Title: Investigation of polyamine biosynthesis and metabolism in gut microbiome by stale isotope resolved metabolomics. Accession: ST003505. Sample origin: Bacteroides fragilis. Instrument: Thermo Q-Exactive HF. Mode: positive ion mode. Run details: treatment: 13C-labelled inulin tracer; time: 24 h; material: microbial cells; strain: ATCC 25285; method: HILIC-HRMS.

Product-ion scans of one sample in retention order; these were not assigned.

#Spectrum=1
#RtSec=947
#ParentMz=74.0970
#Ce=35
Ion m/z  RelativeIntensity
52.3774  3
52.3988  2
54.2649  3
54.2878  2
56.0502  6
56.2033  2
56.2614  2
56.2805  3
56.2866  3
57.0343  3
58.3852  2
63.9597  2
68.0862  2
74.0971  100

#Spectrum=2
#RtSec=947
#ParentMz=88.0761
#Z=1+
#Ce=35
Ion m/z  RelativeIntensity
54.9355  1
70.0658  4
72.0451  1
80.0604  1
88.0762  100

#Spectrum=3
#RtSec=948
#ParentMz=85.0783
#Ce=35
Ion m/z  RelativeIntensity
55.0550  11
56.0503  100
57.0536  8
67.0549  14

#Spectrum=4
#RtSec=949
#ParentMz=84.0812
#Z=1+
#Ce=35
Ion m/z  RelativeIntensity
55.0550  2
56.0503  15
67.0549  2
84.0813  100

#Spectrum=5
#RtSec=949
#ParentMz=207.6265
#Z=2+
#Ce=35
Ion m/z  RelativeIntensity
70.0658  36
84.0450  65
84.0813  100
112.0872  19
129.1026  24
130.0862  18
143.5975  18
175.1189  39
199.1136  22
207.6264  53
225.0426  17
240.1457  17
286.1508  17
286.1871  22

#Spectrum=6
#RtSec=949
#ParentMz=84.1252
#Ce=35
Ion m/z  RelativeIntensity
55.0550  12
56.0503  100
67.0550  12

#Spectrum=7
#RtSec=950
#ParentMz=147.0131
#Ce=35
Ion m/z  RelativeIntensity
84.0813  100
130.0864  38

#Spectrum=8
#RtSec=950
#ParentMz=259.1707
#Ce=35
Ion m/z  RelativeIntensity
1231.4629  71
1926.2671  61
2362.4753  100
4162.4712  69
4573.1152  79
5272.4800  70
5473.2207  81

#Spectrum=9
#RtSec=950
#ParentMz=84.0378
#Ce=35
Ion m/z  RelativeIntensity
55.0550  9
56.0502  100
67.0549  12

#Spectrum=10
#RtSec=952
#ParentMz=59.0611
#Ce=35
Ion m/z  RelativeIntensity
59.0611  100

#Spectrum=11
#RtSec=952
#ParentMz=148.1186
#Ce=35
Ion m/z  RelativeIntensity
84.0813  100
85.0847  20
130.0863  36
131.0897  8

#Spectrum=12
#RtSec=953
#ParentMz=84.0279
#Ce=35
Ion m/z  RelativeIntensity
55.0550  12
56.0502  100
67.0549  11
82.0656  4

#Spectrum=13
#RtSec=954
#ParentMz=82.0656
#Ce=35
Ion m/z  RelativeIntensity
54.0346  11
55.0550  100
67.0423  10
82.0657  79

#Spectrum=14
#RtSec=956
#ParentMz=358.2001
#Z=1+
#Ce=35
Ion m/z  RelativeIntensity
191.0764  2
212.0949  100
213.0989  3

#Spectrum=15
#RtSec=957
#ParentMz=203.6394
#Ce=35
Ion m/z  RelativeIntensity
92.1169  42
105.9394  38
129.1388  100
158.1288  50

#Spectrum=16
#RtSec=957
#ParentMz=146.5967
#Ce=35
Ion m/z  RelativeIntensity
84.0813  100
130.0863  39

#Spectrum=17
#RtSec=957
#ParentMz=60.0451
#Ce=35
Ion m/z  RelativeIntensity
59.0611  100
60.0451  8
60.0564  4
60.0581  1
60.0644  4
60.0815  2

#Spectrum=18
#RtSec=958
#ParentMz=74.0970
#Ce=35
Ion m/z  RelativeIntensity
51.6667  2
54.0998  2
56.0503  4
62.8488  2
62.9066  2
65.4231  4
74.0971  100

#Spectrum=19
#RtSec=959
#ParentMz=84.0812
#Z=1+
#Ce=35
Ion m/z  RelativeIntensity
55.0550  2
56.0502  15
67.0549  1
84.0813  100

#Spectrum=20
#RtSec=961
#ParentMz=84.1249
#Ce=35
Ion m/z  RelativeIntensity
55.0550  13
56.0502  100
67.0549  12
82.0656  5

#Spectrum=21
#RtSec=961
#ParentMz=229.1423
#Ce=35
Ion m/z  RelativeIntensity
60.0564  2
98.0605  4
99.0559  3
141.1022  26
142.1055  5
168.1131  6
169.0971  100
170.1006  23
186.1237  2
211.1189  12
212.1226  4

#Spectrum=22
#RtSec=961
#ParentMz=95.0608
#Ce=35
Ion m/z  RelativeIntensity
54.2611  2
54.3158  2
56.1869  2
56.2799  2
56.3402  3
56.3419  2
56.3545  2
60.6585  3
65.4562  2
65.5115  3
68.0502  8
85.7290  3
86.6175  2
95.0608  100

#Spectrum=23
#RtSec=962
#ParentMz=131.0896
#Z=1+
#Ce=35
Ion m/z  RelativeIntensity
84.0813  100
85.0847  17
131.0898  7

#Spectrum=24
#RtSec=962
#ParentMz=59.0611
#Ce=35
Ion m/z  RelativeIntensity
59.0348  1
59.0611  100
59.0868  1

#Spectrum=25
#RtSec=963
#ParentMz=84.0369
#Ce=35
Ion m/z  RelativeIntensity
55.0550  10
56.0502  100
67.0549  11
84.0366  4

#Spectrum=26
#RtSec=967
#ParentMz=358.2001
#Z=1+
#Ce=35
Ion m/z  RelativeIntensity
191.0766  3
212.0951  100
213.0988  3

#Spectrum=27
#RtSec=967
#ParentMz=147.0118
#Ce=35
Ion m/z  RelativeIntensity
84.0813  100
130.0863  35

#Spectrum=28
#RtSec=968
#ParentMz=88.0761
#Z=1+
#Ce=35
Ion m/z  RelativeIntensity
67.8921  1
70.0658  4
72.0450  1
72.0814  1
88.0762  100

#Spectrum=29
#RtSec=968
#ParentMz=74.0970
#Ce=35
Ion m/z  RelativeIntensity
56.0502  6
56.1057  2
57.0342  2
58.0739  2
59.9997  2
60.2760  2
62.6133  2
62.7370  2
65.0916  2
65.1347  2
67.7372  2
67.7394  2
67.7657  3
74.0970  100

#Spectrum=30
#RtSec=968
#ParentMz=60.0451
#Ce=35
Ion m/z  RelativeIntensity
59.0349  1
59.0611  100
60.0451  7
60.0563  4
60.0581  1
60.0645  3
60.0815  2

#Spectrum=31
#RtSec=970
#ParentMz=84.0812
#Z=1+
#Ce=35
Ion m/z  RelativeIntensity
55.0550  1
56.0502  13
67.0549  2
82.0656  1
84.0813  100

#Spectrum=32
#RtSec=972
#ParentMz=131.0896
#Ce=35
Ion m/z  RelativeIntensity
60.0452  2
70.0658  4
84.0813  100
85.0847  18
88.1126  2
131.0898  6

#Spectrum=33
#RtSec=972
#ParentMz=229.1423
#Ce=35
Ion m/z  RelativeIntensity
60.0564  3
98.0604  4
99.0557  3
141.1022  26
142.1055  3
168.1130  5
169.0971  100
170.1006  21
211.1189  13
212.1222  2

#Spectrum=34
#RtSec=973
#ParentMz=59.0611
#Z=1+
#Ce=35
Ion m/z  RelativeIntensity
58.0660  1
59.0611  100

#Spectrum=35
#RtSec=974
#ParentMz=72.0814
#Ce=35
Ion m/z  RelativeIntensity
55.0550  5
56.0501  2
56.1625  2
56.1931  2
62.8523  1
65.8361  1
72.0814  100

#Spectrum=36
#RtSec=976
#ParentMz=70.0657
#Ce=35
Ion m/z  RelativeIntensity
57.3592  1
60.1849  1
60.4047  1
60.4144  2
60.4563  2
62.7610  2
65.2004  1
65.2536  1
65.2794  1
67.8250  1
67.8457  1
67.8813  1
68.0501  2
70.0658  100

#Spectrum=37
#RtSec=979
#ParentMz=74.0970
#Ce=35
Ion m/z  RelativeIntensity
50.0754  2
51.6915  2
56.0502  4
65.1438  2
65.1545  2
65.3711  2
65.5644  2
70.5763  2
74.0971  100

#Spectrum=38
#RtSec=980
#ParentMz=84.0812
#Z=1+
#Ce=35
Ion m/z  RelativeIntensity
55.0550  2
56.0502  14
67.0550  2
84.0813  100

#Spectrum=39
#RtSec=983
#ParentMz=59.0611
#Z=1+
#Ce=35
Ion m/z  RelativeIntensity
59.0611  100

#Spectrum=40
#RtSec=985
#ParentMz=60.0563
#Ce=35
Ion m/z  RelativeIntensity
59.0611  100
60.0451  8
60.0564  26
60.0645  4
60.0815  2

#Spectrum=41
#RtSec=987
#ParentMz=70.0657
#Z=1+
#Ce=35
Ion m/z  RelativeIntensity
68.0502  2
70.0658  100

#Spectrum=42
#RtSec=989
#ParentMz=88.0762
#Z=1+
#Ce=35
Ion m/z  RelativeIntensity
60.0501  1
70.0658  5
72.0451  1
73.0838  1
88.0762  100

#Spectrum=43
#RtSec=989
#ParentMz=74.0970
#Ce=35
Ion m/z  RelativeIntensity
50.3650  2
56.0502  4
58.4801  3
60.5266  2
60.6278  2
61.7851  2
62.9044  2
63.0986  2
68.1348  2
74.0971  100

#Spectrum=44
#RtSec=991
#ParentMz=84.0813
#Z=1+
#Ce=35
Ion m/z  RelativeIntensity
55.0550  2
56.0502  14
67.0549  2
82.0655  1
84.0813  100

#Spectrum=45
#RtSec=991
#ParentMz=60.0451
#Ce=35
Ion m/z  RelativeIntensity
59.0611  100
59.0867  1
60.0451  9
60.0564  50
60.0814  2

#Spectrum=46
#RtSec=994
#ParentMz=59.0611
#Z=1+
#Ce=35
Ion m/z  RelativeIntensity
59.0350  1
59.0611  100
59.0866  1

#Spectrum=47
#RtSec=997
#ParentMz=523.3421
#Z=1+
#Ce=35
Ion m/z  RelativeIntensity
158.0928  2
175.1190  100
176.1225  2

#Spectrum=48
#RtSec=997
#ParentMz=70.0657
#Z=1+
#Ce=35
Ion m/z  RelativeIntensity
68.0501  2
70.0658  100

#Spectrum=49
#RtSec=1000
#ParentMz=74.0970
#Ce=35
Ion m/z  RelativeIntensity
51.8561  2
52.7065  2
54.0814  2
54.2810  3
56.0502  4
56.2932  3
56.3071  3
60.6387  2
60.6886  2
62.9511  2
62.9752  2
74.0971  100

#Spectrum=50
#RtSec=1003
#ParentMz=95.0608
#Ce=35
Ion m/z  RelativeIntensity
54.0345  1
58.0424  1
59.9222  1
60.0329  1
65.0874  1
68.0501  3
95.0608  100

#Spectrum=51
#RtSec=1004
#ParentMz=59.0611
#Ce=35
Ion m/z  RelativeIntensity
59.0611  100

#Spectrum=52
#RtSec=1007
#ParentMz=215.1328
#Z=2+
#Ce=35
Ion m/z  RelativeIntensity
60.0564  3
84.0813  2
98.0605  3
125.0070  2
127.0868  12
154.0975  4
155.0815  100
156.0849  17
172.1081  4
197.1033  16
198.1068  2
215.1344  17

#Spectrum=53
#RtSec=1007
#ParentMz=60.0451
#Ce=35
Ion m/z  RelativeIntensity
57.0754  6
60.0452  100

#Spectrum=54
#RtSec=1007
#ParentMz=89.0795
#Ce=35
Ion m/z  RelativeIntensity
70.0658  43
71.0692  8
72.0451  57
72.0814  48
89.0796  100

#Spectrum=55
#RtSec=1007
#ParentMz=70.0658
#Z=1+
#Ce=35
Ion m/z  RelativeIntensity
68.0501  2
70.0658  100

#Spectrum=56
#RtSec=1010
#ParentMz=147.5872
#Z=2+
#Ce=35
Ion m/z  RelativeIntensity
60.0563  13
70.0658  44
73.0641  17
82.0531  69
84.0813  100
101.0950  10
104.0659  11
110.0716  20
118.0633  26
130.0863  41
130.0976  55
133.5899  16
147.5873  41
235.1189  13

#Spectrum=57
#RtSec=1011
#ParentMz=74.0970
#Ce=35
Ion m/z  RelativeIntensity
56.0502  4
57.0342  2
60.6172  2
62.9964  2
64.9950  2
65.4489  2
65.5098  2
65.5119  2
65.6399  2
68.0664  2
68.1291  2
68.1363  3
68.1420  2
74.0971  100

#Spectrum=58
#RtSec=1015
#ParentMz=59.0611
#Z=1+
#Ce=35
Ion m/z  RelativeIntensity
59.0611  100

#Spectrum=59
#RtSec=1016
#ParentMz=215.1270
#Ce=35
Ion m/z  RelativeIntensity
60.0564  4
85.0402  2
98.0605  4
127.0868  18
154.0974  5
155.0815  100
156.0849  15
172.1080  3
197.1033  12
198.1075  3

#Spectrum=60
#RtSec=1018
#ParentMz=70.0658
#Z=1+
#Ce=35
Ion m/z  RelativeIntensity
68.0502  2
70.0658  100

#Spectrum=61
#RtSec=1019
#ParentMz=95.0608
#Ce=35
Ion m/z  RelativeIntensity
51.7954  5
54.6787  5
56.1438  4
56.8054  5
58.2906  4
60.4367  5
61.4165  5
62.5932  6
65.0679  4
68.0501  7
73.7720  6
95.0609  100

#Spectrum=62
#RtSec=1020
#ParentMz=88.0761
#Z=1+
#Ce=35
Ion m/z  RelativeIntensity
70.0658  6
71.0506  1
72.0451  1
72.0815  1
88.0762  100

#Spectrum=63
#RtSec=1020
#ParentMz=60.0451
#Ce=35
Ion m/z  RelativeIntensity
59.0611  100
60.0451  8
60.0564  19
60.0644  4
60.0815  1

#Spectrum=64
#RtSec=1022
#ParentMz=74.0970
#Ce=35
Ion m/z  RelativeIntensity
50.5181  2
52.6722  2
54.1925  2
54.2591  2
56.0503  4
58.2827  2
60.6371  2
68.0591  2
70.5679  2
74.0971  100

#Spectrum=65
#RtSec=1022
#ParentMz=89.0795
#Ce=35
Ion m/z  RelativeIntensity
70.0658  49
72.0450  78
72.0815  81
73.9894  6
89.0796  100

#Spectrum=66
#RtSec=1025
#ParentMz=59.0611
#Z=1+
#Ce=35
Ion m/z  RelativeIntensity
59.0611  100

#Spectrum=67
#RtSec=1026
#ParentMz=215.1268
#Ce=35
Ion m/z  RelativeIntensity
60.0563  3
85.0402  3
98.0604  4
113.0348  2
127.0867  18
128.0900  2
154.0975  4
155.0814  100
156.0848  14
172.1082  3
197.1032  14

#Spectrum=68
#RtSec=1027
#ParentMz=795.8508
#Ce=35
Ion m/z  RelativeIntensity
463.7715  78
749.4377  100

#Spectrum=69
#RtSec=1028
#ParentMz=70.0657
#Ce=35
Ion m/z  RelativeIntensity
68.0502  2
70.0658  100

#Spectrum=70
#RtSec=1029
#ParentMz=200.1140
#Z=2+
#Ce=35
Ion m/z  RelativeIntensity
60.0563  3
60.4602  3
60.5046  3
65.3442  3
70.0659  4
74.0970  8
98.0604  3
99.0193  4
100.0761  3
141.0659  67
158.0924  8
183.0877  48
200.1142  100
203.2682  3

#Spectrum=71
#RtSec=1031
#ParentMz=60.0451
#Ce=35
Ion m/z  RelativeIntensity
59.0611  100
60.0452  7
60.0564  12
60.0582  2
60.0645  4
60.0816  1

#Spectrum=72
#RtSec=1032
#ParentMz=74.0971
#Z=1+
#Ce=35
Ion m/z  RelativeIntensity
51.7311  2
53.3125  2
56.0503  4
56.2860  2
57.0342  3
59.4208  2
59.5721  2
62.7713  2
63.4856  2
65.2394  2
74.0971  100

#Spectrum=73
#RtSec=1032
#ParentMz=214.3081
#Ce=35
Ion m/z  RelativeIntensity
60.0564  2
127.0867  16
154.0974  4
155.0815  100
156.0849  5
172.1081  2
197.1033  15

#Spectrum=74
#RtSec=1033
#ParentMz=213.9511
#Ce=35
Ion m/z  RelativeIntensity
60.0563  3
98.0605  2
127.0867  15
154.0975  5
155.0814  100
172.1080  3
197.1032  13

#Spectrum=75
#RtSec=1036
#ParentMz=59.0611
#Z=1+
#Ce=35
Ion m/z  RelativeIntensity
59.0611  100

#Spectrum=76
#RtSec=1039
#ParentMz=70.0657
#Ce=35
Ion m/z  RelativeIntensity
50.8753  2
52.6750  1
53.5878  1
54.4365  2
54.5242  2
54.5276  2
56.4491  2
56.5785  2
63.3157  2
68.0500  2
70.0658  100

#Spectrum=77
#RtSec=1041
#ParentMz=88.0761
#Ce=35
Ion m/z  RelativeIntensity
70.0658  7
72.0450  1
88.0762  100

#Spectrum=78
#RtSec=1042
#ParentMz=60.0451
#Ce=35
Ion m/z  RelativeIntensity
59.0611  100
60.0451  8
60.0564  9
60.0645  4
60.0815  1

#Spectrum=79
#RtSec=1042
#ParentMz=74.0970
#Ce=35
Ion m/z  RelativeIntensity
50.6695  2
52.4336  2
54.1034  2
56.0502  7
56.2715  2
57.0343  2
60.4613  2
62.5566  2
65.3379  2
65.4140  2
74.0971  100

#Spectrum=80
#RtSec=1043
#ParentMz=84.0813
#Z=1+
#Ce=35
Ion m/z  RelativeIntensity
50.0017  1
56.0502  17
58.0400  1
68.0250  1
84.0813  100

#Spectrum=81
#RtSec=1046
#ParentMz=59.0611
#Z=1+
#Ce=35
Ion m/z  RelativeIntensity
59.0611  100

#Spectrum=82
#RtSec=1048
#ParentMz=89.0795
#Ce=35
Ion m/z  RelativeIntensity
70.0658  44
72.0451  66
72.0814  56
89.0796  100

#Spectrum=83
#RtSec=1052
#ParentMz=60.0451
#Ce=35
Ion m/z  RelativeIntensity
59.0612  100
60.0452  8
60.0564  8
60.0582  1
60.0645  4
60.0816  1

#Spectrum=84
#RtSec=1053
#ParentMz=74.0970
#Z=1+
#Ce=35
Ion m/z  RelativeIntensity
52.5359  2
54.4333  2
56.0502  5
56.4143  2
58.4557  2
58.5368  2
59.9268  2
60.7281  2
60.7733  2
70.9604  2
71.0619  2
71.1208  2
74.0971  100

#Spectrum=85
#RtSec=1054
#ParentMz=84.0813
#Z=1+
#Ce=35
Ion m/z  RelativeIntensity
56.0503  18
68.0863  2
84.0813  100

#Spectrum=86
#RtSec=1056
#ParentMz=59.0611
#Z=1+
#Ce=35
Ion m/z  RelativeIntensity
59.0611  100
59.0865  1

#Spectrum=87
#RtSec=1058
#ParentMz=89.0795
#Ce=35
Ion m/z  RelativeIntensity
70.0658  44
71.0693  7
72.0450  67
72.0815  64
89.0795  100

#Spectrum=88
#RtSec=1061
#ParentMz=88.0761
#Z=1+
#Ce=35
Ion m/z  RelativeIntensity
60.9510  1
60.9656  1
70.0658  6
72.0451  1
88.0762  100

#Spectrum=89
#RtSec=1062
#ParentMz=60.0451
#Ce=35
Ion m/z  RelativeIntensity
59.0611  100
59.0868  1
60.0451  8
60.0564  9
60.0645  4
60.0815  1

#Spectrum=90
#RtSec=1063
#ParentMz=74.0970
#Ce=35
Ion m/z  RelativeIntensity
52.4768  2
54.3674  2
56.0502  5
56.3531  2
56.3614  2
58.5461  2
59.9678  2
60.2898  2
60.6816  2
60.7291  2
65.5360  2
74.0971  100

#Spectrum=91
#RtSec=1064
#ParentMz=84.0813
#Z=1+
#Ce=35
Ion m/z  RelativeIntensity
55.0550  2
56.0502  15
61.8994  1
67.0549  2
84.0813  100
